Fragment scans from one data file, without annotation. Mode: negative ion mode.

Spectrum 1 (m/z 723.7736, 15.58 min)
m/z  intensity
76.9348  7
78.9586  9
96.9696  100
176.9358  49
194.9472  36
216.9290  11
263.9236  8
697.6138  9

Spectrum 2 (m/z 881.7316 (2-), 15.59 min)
m/z  intensity
168.0560  16
168.2020  15
176.9361  46
194.9467  100
198.9163  23
216.9292  29
219.6712  17
233.9890  16
420.8260  26
592.7696  25
723.2925  30
846.0062  23
846.6550  31
980.6537  82

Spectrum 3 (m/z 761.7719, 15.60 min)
m/z  intensity
57.9243  8
96.9696  100
176.9360  54
194.9464  73
280.1524  12
674.6058  12
755.7017  12

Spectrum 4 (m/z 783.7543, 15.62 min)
m/z  intensity
60.0401  10
65.9702  11
69.0135  11
78.9589  27
96.9698  100
159.0224  16
176.9363  57
194.9468  51
198.9188  17
216.9291  17
694.9187  17
719.9628  16

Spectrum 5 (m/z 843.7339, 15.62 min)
m/z  intensity
78.9589  18
96.9696  100
117.1420  13
128.1671  13
176.9366  21
216.9285  16
377.1926  16
543.0889  14
683.1457  22
688.9277  21
823.6102  15

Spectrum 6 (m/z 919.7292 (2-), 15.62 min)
m/z  intensity
176.9354  13
194.9466  100
220.7489  12
271.2504  16
465.6261  18
488.3770  17
576.8058  62
604.3683  18
860.6989  22
958.6790  73

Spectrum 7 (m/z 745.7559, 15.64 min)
m/z  intensity
78.9588  29
96.9698  100
194.9446  16
198.9179  25
216.9291  22
266.1092  15
296.0900  16
309.8286  15
338.2263  16
428.6681  16
501.2397  17

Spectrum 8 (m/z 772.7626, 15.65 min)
m/z  intensity
78.9591  8
96.9697  62
176.9358  30
194.9461  54
197.0902  7
216.9283  13
312.9142  7
394.6604  7
424.7967  44
442.8067  100
460.8201  75
478.8290  66
522.7702  13
558.7933  11
576.8046  26
578.7048  9
731.5858  8

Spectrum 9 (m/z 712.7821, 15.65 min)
m/z  intensity
78.9586  18
96.9695  100
176.9357  70
194.9466  71
216.9282  14
264.2792  11
366.9858  12
400.4795  13
473.4926  12
587.3068  12
631.7615  12

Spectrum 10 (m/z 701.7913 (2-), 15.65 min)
m/z  intensity
96.9694  65
101.7094  6
108.5390  7
121.4686  7
121.4863  7
129.1307  7
176.9362  53
194.9465  100
211.5791  8
216.9281  10
320.1943  8
412.9309  8
584.7457  13
620.7724  12
664.7170  14
718.7494  72
816.7281  30
822.5510  9

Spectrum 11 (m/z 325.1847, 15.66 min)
m/z  intensity
91.3245  3
120.8383  1
183.0124  1
325.1846  100

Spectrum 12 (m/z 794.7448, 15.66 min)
m/z  intensity
78.9588  25
96.9697  89
119.1218  12
148.1729  11
176.9360  13
198.9184  23
216.9283  21
424.7975  14
442.8055  24
464.7862  24
482.7983  15
526.7471  100
544.7556  98
562.7666  49
580.7809  37
598.7885  14

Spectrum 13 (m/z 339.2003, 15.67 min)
m/z  intensity
80.0371  3
96.9694  5
302.8709  4
339.2003  100

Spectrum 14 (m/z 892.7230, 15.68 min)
m/z  intensity
96.9697  67
176.9362  20
194.9471  16
198.9169  13
216.9286  17
464.7911  15
526.7441  20
544.7567  30
562.7672  28
580.7778  71
598.7868  100
889.3181  16

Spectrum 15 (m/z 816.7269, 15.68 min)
m/z  intensity
64.0243  20
96.9697  100
198.8566  24
210.1568  24
217.2288  24
245.1794  24
359.3835  24
462.8493  26
566.7299  36
584.7510  50
603.4604  30

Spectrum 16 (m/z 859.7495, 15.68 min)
m/z  intensity
68.9019  14
96.9698  31
149.1653  17
149.9263  13
176.9366  27
194.9469  100
299.1590  15
512.5879  15
540.7203  17
568.7485  15

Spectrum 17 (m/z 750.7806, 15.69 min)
m/z  intensity
74.9724  6
78.9586  9
96.9698  49
176.9366  27
194.9467  45
216.9285  12
318.8769  24
336.8880  12
402.8153  11
420.8243  56
438.8365  51
456.8456  100
495.6783  6
628.4457  6
630.5563  6

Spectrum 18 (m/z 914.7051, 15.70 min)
m/z  intensity
85.0834  15
96.9697  100
108.8538  15
194.9469  24
198.9180  22
216.9291  23
222.1710  16
251.2428  16
405.0240  17
411.1012  18
460.8178  21
507.3528  18
566.7377  28
584.7484  28
602.7594  26
620.7706  29
664.7255  19

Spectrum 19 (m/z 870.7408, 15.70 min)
m/z  intensity
96.9697  100
100.1036  15
176.9361  61
194.9464  98
216.9273  20
442.8058  80
460.8152  51
478.8257  59
576.8051  78
603.6140  19
676.4960  20

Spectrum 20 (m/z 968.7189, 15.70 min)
m/z  intensity
88.9994  19
96.9698  100
176.9366  41
194.9470  29
221.1134  19
248.1499  21
248.9890  21
280.2789  21
302.7609  19
449.2601  23
460.8174  28
462.1854  18
539.0417  18
576.8069  80
900.3962  23
906.7192  22

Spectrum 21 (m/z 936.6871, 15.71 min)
m/z  intensity
71.9621  40
96.9696  100
315.1521  49
344.7271  50
471.3856  55
489.7874  52
588.7226  57
650.6728  80
668.6801  83
673.2195  53
686.6986  71
704.7106  88
902.3881  49

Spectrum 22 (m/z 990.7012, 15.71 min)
m/z  intensity
78.9587  19
96.9697  65
194.9460  21
216.9288  17
428.8947  16
500.2297  16
544.7585  26
562.7660  28
580.7753  25
598.7857  100
696.7709  19
946.9978  15

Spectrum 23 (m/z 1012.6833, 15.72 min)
m/z  intensity
96.9695  89
216.9295  51
480.1392  44
584.7512  75
602.7550  47
620.7732  46
718.7463  100

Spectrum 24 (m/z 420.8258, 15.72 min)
m/z  intensity
55.9998  38
77.0907  40
78.9587  38
80.9649  100
170.8740  42
341.3777  43

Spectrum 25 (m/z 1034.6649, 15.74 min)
m/z  intensity
82.0001  62
96.9696  92
333.8209  88
551.2253  87
722.7267  97
794.8456  81
1013.0859  100

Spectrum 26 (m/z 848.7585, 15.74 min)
m/z  intensity
96.9696  65
176.9362  29
194.1833  19
194.9467  86
197.9571  17
201.1305  15
229.9700  15
456.8453  100
630.1069  19

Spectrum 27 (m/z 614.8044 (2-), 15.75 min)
m/z  intensity
91.3168  26
96.9696  100
109.4835  7
176.9358  57
194.9466  44
216.9285  12
217.8644  7
543.9617  7
632.6642  7
650.6722  7
668.6905  29
686.6981  31
704.7145  26
722.7187  12
734.0491  7
740.7247  23
1121.7531  8
1165.9060  9

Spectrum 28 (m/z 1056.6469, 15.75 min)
m/z  intensity
96.9698  100
380.9200  58
388.6843  67
397.8277  68
486.8979  63
511.4537  64
578.5966  69
708.6544  70
762.7278  72
809.9738  77
848.0640  70
919.0945  71

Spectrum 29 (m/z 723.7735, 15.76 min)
m/z  intensity
78.9588  15
96.9696  100
163.0677  8
176.9359  42
194.9465  45
198.9182  9
242.7508  9
323.7674  8
401.1194  9
439.3707  9

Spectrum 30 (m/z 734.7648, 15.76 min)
m/z  intensity
68.8957  10
70.9555  9
78.9587  21
96.9697  100
176.9364  27
194.9470  27
198.9175  24
216.9283  26
227.8543  11

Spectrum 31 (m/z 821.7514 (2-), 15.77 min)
m/z  intensity
134.4622  10
141.5811  10
176.9356  81
194.9466  95
197.5075  13
216.9278  26
251.5275  15
257.4182  13
366.9834  14
537.6982  20
598.7806  19
685.5089  24
762.7139  30
788.6584  24
850.9029  18
860.6928  88
958.6659  100
1038.0483  29

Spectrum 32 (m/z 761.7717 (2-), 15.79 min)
m/z  intensity
159.4875  12
161.9232  10
176.9361  58
194.9468  100
216.9288  18
243.3253  10
293.5615  9
338.5739  11
351.6122  9
391.4272  9
394.2927  9
633.9821  11
686.6993  19
704.7123  13
722.7133  12
740.7283  33
756.8822  9
838.7125  62

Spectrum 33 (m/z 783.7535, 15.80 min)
m/z  intensity
78.9587  16
90.0494  14
96.9697  100
176.9361  25
194.9464  52
198.9187  22
216.9299  20
221.9298  13
254.7750  13
435.9073  13

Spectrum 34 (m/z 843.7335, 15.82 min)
m/z  intensity
73.1076  16
96.9695  100
194.9462  32
216.9281  26
358.7606  19
491.3162  25
567.3007  26

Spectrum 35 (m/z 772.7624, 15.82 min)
m/z  intensity
60.9267  5
96.9694  57
114.0013  6
176.9361  39
190.9681  7
194.9471  35
318.8772  11
424.7973  50
442.8068  100
460.8193  74
478.8284  74
493.2473  7
522.7756  13
539.6368  7
558.7952  10
576.8060  13

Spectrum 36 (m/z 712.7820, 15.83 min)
m/z  intensity
78.9588  15
96.9696  100
176.9361  47
194.9465  51
216.9291  12
370.2053  8
557.4636  8
646.5864  8

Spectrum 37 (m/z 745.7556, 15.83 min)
m/z  intensity
78.9587  16
96.9696  100
138.1355  14
176.9366  15
194.9473  21
198.9180  26
216.9285  56
272.0351  14
320.8775  16
357.2998  15
587.0771  17

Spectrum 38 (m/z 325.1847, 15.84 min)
m/z  intensity
97.0088  1
183.0116  1
284.7612  1
325.1845  100

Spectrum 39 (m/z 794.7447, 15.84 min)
m/z  intensity
96.9697  79
176.9360  62
198.9177  19
206.1240  12
216.9294  20
219.9452  13
337.9753  14
442.8087  19
464.7875  55
526.7409  100
544.7562  79
562.7628  65
580.7737  31

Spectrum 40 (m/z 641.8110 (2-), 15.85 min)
m/z  intensity
96.9695  100
164.7956  9
176.9365  63
194.9473  92
195.7963  10
216.9290  40
415.1085  9
456.8485  12
544.7540  39
562.7671  47
576.8082  14
580.7740  16
598.7879  65
610.9781  10
696.7681  67
766.3763  9
952.9239  10
1120.8875  10

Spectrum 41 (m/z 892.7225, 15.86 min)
m/z  intensity
63.9299  12
96.9697  82
126.8598  15
137.0686  14
194.9463  24
234.9736  16
442.8093  22
464.7881  23
526.7480  36
544.7570  90
562.7676  39
580.7780  62
598.7884  100
723.8333  19
739.3041  20
829.7692  20

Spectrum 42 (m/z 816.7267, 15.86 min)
m/z  intensity
75.9566  22
78.9586  24
91.9872  25
96.9694  100
193.1752  22
198.9184  40
208.9605  23
234.0896  26
320.8893  27
388.2148  29
538.5799  25
566.7391  56
584.7468  39

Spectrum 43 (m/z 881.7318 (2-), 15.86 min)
m/z  intensity
158.6809  17
169.5817  12
176.9360  64
194.9465  96
198.9172  24
216.9290  28
301.4036  17
587.7972  36
864.6586  27
954.8195  21
980.6499  100

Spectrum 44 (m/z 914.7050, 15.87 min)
m/z  intensity
78.9589  42
79.8778  20
96.9697  100
112.0694  21
149.1164  20
194.9468  34
216.9288  22
241.7273  25
548.7321  31
566.7375  49
584.7475  39
590.1753  22
620.7697  86
723.2559  24

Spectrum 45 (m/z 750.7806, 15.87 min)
m/z  intensity
78.9586  6
96.9697  47
124.8309  7
130.0496  8
176.9359  31
194.9469  56
195.1142  8
216.9289  12
318.8787  10
364.7134  7
402.8162  13
420.8246  53
438.8337  47
456.8472  100
472.8745  7
584.7593  9

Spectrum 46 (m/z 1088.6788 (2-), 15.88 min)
m/z  intensity
176.9356  13
194.6079  14
199.4554  12
205.0414  16
208.6950  14
243.2491  13
328.4767  14
341.2923  15
456.5818  18
544.7491  23
598.7869  74
647.7763  98
696.7642  100
1315.9777  20
1372.3447  24
1802.5436  25
1949.4163  23
1959.1605  20

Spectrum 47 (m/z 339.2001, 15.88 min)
m/z  intensity
78.9590  2
96.9699  4
98.9741  2
120.0201  2
200.9226  3
212.7616  2
218.9325  3
259.9900  3
339.2003  100

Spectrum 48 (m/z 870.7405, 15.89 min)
m/z  intensity
96.9697  92
135.8889  22
162.8527  19
176.9359  28
194.9463  86
216.9294  35
442.8107  38
460.8176  87
478.8268  100
576.8058  79

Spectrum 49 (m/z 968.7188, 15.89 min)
m/z  intensity
76.8981  19
96.9696  50
125.9917  27
159.9957  24
176.9364  41
176.9928  23
194.9473  51
277.9982  26
403.7237  29
478.8305  34
576.8048  100

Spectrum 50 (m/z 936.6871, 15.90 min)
m/z  intensity
71.9626  44
96.9695  100
166.1352  51
317.7082  67
427.5078  55
437.1261  53
601.5323  55
668.6862  78
686.7009  87
704.6943  66

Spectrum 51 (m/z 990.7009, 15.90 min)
m/z  intensity
96.9692  79
116.0173  18
194.9460  23
216.9286  29
362.9895  20
526.7411  22
539.1577  23
544.7593  31
553.5367  19
562.7727  27
598.7863  100
696.7649  25
886.6826  23

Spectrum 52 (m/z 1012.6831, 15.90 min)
m/z  intensity
96.9695  100
169.2198  46
194.8361  48
198.9193  51
341.0526  51
359.0745  54
566.7394  75
584.7538  60
618.6879  56
648.4510  60
700.7346  77
718.7366  81
738.5522  51
777.1300  60
864.0554  58

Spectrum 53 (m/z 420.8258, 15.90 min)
m/z  intensity
52.3362  41
58.7391  44
80.9649  99
88.4253  49
91.3239  100
111.6579  55
111.6660  46
141.3736  53
156.4473  54
313.0966  51
359.9163  56

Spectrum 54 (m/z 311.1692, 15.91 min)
m/z  intensity
149.0982  1
183.0127  3
311.1694  100

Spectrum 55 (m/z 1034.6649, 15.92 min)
m/z  intensity
78.9587  65
87.9901  56
96.9695  100
157.1412  66
336.8035  78
639.9169  71
704.7010  98
829.9811  85

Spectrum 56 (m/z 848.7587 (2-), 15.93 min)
m/z  intensity
148.8729  4
150.6774  4
176.9360  15
194.9466  30
277.6255  5
318.9271  6
420.8262  13
438.8369  32
456.8465  100
554.8240  28
569.3344  7
571.3659  7
718.7484  11
756.2104  7
816.7280  36
1150.1794  8
1424.9718  8
1634.1199  9

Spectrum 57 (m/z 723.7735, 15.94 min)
m/z  intensity
74.9837  10
78.9586  24
87.9023  10
96.9698  100
176.9365  62
194.9467  73
216.9288  19
305.2723  14
351.6554  12
363.2192  14
448.7187  12

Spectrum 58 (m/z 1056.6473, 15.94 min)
m/z  intensity
78.9585  92
93.0750  94
96.9698  85
114.0439  83
153.0897  100

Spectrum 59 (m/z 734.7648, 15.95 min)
m/z  intensity
75.0145  9
78.9590  21
96.9695  100
176.9366  45
194.9466  49
198.9172  15
216.9291  15
489.9285  10
529.1488  9
620.3784  11

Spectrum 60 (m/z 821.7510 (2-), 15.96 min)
m/z  intensity
176.9360  59
194.9471  100
216.9294  14
217.4330  11
240.3611  12
261.4525  11
294.4535  12
310.5462  17
333.9263  12
460.1500  15
490.3997  14
548.7423  14
552.6875  14
744.7128  33
806.6519  23
860.6880  56
886.6330  16
958.6685  64

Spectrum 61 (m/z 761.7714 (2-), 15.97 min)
m/z  intensity
176.9366  79
194.9470  100
198.9174  16
226.8690  14
245.3245  13
317.3708  15
460.2424  17
686.6904  24
704.7077  25
722.7214  18
754.9636  17
838.7091  96
924.1671  17
1105.2537  15
1386.6729  16

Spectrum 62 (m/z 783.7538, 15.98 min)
m/z  intensity
96.0252  16
96.9697  100
173.8459  13
176.9358  76
189.1494  13
194.9469  25
198.9178  22
216.9285  32
525.6085  17
539.2168  16
609.2568  17

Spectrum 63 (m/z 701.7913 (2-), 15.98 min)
m/z  intensity
96.9695  55
176.9361  81
194.9466  100
216.9280  13
299.3850  8
310.1125  8
530.2715  8
584.7518  13
602.7590  20
620.7747  37
646.7081  15
664.7132  12
668.9238  9
718.7484  75
816.7208  16
1102.1085  10
1330.9058  11

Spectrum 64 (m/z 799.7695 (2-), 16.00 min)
m/z  intensity
112.7040  8
120.6584  8
124.7438  6
141.8324  9
155.8539  9
162.8809  9
167.3175  10
176.9359  32
194.9465  100
216.9303  20
567.6165  14
700.7428  24
718.7458  62
816.7327  60
932.4041  19
1108.0355  16

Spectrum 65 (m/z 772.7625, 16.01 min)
m/z  intensity
79.1101  7
96.9698  78
176.9363  36
194.9464  41
198.9194  12
210.0830  7
216.9294  11
300.8657  10
424.7980  52
438.8334  10
442.8062  100
460.8206  52
478.8303  59
522.7733  8
540.7842  15
558.7947  14
576.8066  28
718.2274  9

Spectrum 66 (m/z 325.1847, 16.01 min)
m/z  intensity
104.1086  1
183.0117  3
325.1845  100

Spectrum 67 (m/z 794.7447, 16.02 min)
m/z  intensity
78.9587  16
90.0008  13
96.9696  100
176.9360  17
198.8472  12
198.9184  28
216.9283  30
332.0358  15
442.8065  24
464.7893  22
500.8170  17
526.7431  81
544.7551  87
562.7664  87
580.7751  70
598.7844  49

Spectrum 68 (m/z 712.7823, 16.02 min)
m/z  intensity
74.0616  8
78.9587  13
96.9695  100
176.9356  72
194.9473  66
198.9187  10
204.2503  9
216.9277  16
227.9071  10
236.2086  11
249.8580  10
466.0741  11

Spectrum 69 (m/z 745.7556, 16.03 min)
m/z  intensity
53.9583  14
78.9589  20
96.9697  100
102.9308  13
168.8137  14
176.9363  19
198.9178  48
216.9288  26
389.1115  15
511.9933  16
607.7499  19

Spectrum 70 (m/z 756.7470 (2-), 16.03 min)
m/z  intensity
110.2459  22
123.2104  25
133.8541  24
176.9377  40
198.9182  100
216.9287  46
250.7434  32
273.0796  27
275.0530  32
489.4659  29
509.2628  29
609.4341  27
1054.8922  29
1096.9742  36
1356.8865  31

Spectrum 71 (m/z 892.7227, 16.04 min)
m/z  intensity
78.9588  12
96.9696  72
176.9371  14
194.9465  20
216.9285  20
243.8078  15
308.2448  12
338.3276  13
423.8737  13
444.6800  13
464.7919  24
526.7435  47
544.7556  79
545.1387  13
562.7685  28
580.7775  55
598.7859  100
844.8371  16

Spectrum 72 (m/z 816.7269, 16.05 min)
m/z  intensity
71.0204  21
73.0247  21
78.9587  26
94.1308  24
96.8561  25
96.9696  56
102.9699  24
159.8910  26
191.1524  26
360.3778  26
566.7394  100
584.7513  51
602.7574  38

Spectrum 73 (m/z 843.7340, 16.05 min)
m/z  intensity
96.9695  100
176.9358  25
194.9463  28
216.9280  34
301.1852  22
662.4420  23

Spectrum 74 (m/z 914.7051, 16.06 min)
m/z  intensity
78.1002  16
78.9590  18
80.9603  16
96.9695  100
143.0204  15
194.9472  25
205.1972  18
216.9287  19
500.3954  20
566.7369  77
584.7540  21
602.7617  26
620.7745  28
628.6924  24
705.2562  20

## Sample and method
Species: Homo sapiens
Acquired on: Thermo Q Exactive Orbitrap
Material: LNCaP AI cells
Strain: LNCaP AI
Extract: butanol-methanol (1:1)
Method: negative polarity, reversed-phase C18
Sample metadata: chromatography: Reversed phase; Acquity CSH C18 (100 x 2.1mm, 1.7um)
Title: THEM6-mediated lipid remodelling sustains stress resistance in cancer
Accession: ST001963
